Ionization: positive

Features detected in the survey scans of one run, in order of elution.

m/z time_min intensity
275.985 1.37 1.7e1
141.959 1.38 3.7e1
396.016 1.39 2.3e1
113.970 1.40 2.2e1
275.978 1.40 1.8e1
158.964 1.41 2.1e1
189.036 1.42 2.1e1
407.971 1.42 1.4e1
113.966 1.43 1.7e1
104.058 1.44 4.7e1
104.113 1.45 5.9e1
308.076 1.45 2.9e1
432.977 1.45 1.4e1
147.026 1.47 1.9e1
148.061 1.48 4.3e1
320.129 1.48 3.4e1
544.036 1.48 1.9e1
449.950 1.49 8.3e1
405.960 1.49 7.7e1
143.035 1.49 6.8e1
450.944 1.49 6.6e1
222.056 1.49 5.7e1
664.060 1.49 3.0e1
123.008 1.49 2.2e1
454.954 1.49 1.6e1
450.956 1.50 6.2e1
228.039 1.50 5.0e1
187.023 1.50 3.2e1
244.977 1.51 3.3e1
440.956 1.51 5.4e1
111.011 1.52 7.8e1
157.013 1.52 7.0e1
406.121 1.53 5.2e1
589.030 1.53 3.3e1
338.068 1.54 6.1e1
287.965 1.54 3.1e1
293.565 1.54 2.7e1
415.067 1.54 1.8e1
338.075 1.55 7.5e1
175.113 1.55 1.7e1
130.050 1.56 5.7e1
189.036 1.56 1.6e1
166.068 1.60 4.5e1
229.143 1.61 3.5e1
130.969 1.61 2.2e1
128.957 1.61 1.7e1
256.121 1.63 3.9e1
228.959 1.63 3.3e1
337.080 1.63 3.0e1
128.952 1.63 2.5e1
130.054 1.65 5.2e1
381.053 1.65 3.7e1
228.964 1.66 3.2e1
229.146 1.69 2.7e1
113.965 1.69 1.9e1
275.979 1.69 1.6e1
322.066 1.72 5.2e1
643.132 1.72 2.8e1
145.932 1.73 1.4e1
141.961 1.75 6.3e1
130.972 1.76 2.5e1
128.954 1.77 2.9e1
141.963 1.80 5.1e1
556.101 1.81 6.4e1
190.067 1.81 3.9e1
697.040 1.81 3.4e1
313.556 1.81 3.2e1
124.053 1.81 3.2e1
290.552 1.81 2.9e1
337.073 1.81 2.5e1
106.051 1.81 1.5e1
330.048 1.82 4.8e1
816.206 1.83 4.3e1
217.112 1.83 2.0e1
420.167 1.84 1.6e1
219.126 1.85 3.1e1
230.148 1.85 1.7e1
524.167 1.87 3.5e1
205.117 1.87 3.5e1
298.550 1.88 4.1e1
119.054 1.88 3.8e1
189.954 1.88 3.5e1
217.946 1.88 2.7e1
213.122 1.88 1.9e1
299.061 1.88 1.6e1
269.148 1.89 7.6e1
407.975 1.89 7.3e1
538.089 1.89 5.6e1
346.039 1.89 4.4e1
275.553 1.89 3.7e1
308.561 1.89 2.9e1
616.114 1.89 2.5e1
289.956 1.89 7.0e1
152.056 1.89 2.0e1
623.118 1.90 1.4e1
260.149 1.91 6.2e1
113.969 1.91 3.5e1
221.087 1.91 3.3e1
142.054 1.91 2.0e1
188.998 1.92 2.3e1
